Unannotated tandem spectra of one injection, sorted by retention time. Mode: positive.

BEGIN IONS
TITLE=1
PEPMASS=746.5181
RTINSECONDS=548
164.922 2
224.881 1
338.799 1
746.519 100
END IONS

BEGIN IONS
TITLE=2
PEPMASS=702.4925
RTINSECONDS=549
164.923 1
184.075 1
254.215 1
255.217 1
522.491 1
581.354 1
702.491 100
END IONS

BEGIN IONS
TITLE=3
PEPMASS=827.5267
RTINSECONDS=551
164.924 1
191.104 1
222.882 1
268.272 1
278.221 1
600.433 1
756.557 1
824.558 1
825.562 1
827.528 100
END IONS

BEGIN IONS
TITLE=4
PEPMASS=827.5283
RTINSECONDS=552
142.948 2
191.106 4
222.875 1
326.824 1
757.544 1
824.574 1
827.528 100
END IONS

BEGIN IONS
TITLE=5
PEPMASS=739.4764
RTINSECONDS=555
164.922 4
482.312 1
736.534 44
737.538 25
739.474 100
END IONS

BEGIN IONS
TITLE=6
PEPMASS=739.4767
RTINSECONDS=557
164.922 16
482.300 3
619.429 4
621.436 3
623.399 4
736.533 74
737.536 36
739.474 100
END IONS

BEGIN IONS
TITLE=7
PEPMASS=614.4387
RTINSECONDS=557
164.923 12
285.009 4
337.154 5
339.160 4
575.403 5
611.429 9
614.439 100
END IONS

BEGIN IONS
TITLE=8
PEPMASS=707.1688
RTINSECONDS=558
164.923 6
223.065 5
227.042 2
281.054 3
285.016 4
287.011 3
299.066 2
300.065 5
301.061 4
304.839 2
341.021 2
355.068 5
356.067 4
357.069 9
358.071 7
359.022 2
360.031 3
361.030 3
372.104 3
373.082 2
431.088 5
707.168 100
END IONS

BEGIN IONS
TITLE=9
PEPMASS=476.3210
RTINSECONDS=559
184.889 11
194.030 17
251.050 11
307.111 7
363.172 9
458.312 6
474.343 7
476.320 100
END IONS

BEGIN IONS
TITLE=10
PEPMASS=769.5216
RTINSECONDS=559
164.922 2
278.222 3
599.458 7
601.408 3
601.477 2
602.413 2
708.163 3
766.584 3
767.524 3
769.522 100
END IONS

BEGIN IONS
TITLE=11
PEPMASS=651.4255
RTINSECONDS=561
109.104 5
142.936 8
164.922 7
184.894 6
197.917 5
215.927 5
341.202 5
376.262 5
617.430 5
619.437 6
649.474 8
649.519 12
651.423 100
END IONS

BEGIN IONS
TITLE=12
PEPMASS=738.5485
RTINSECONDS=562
164.919 1
238.141 1
252.159 1
339.268 1
414.303 2
558.491 1
619.434 1
621.387 1
623.405 2
669.412 1
735.418 1
735.494 1
736.535 2
738.549 100
END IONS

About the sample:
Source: Homo sapiens
MS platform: maXis
Study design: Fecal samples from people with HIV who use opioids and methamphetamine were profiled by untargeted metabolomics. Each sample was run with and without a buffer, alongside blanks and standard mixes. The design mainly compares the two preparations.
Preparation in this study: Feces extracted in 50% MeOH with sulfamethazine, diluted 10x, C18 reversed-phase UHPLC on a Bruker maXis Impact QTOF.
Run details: extract: 50% methanol; treatment: with buffer; material: feces; method: C18 RP-UHPLC, Bruker maXis Impact; clinical group: HIV infection with opioid and methamphetamine addiction
Data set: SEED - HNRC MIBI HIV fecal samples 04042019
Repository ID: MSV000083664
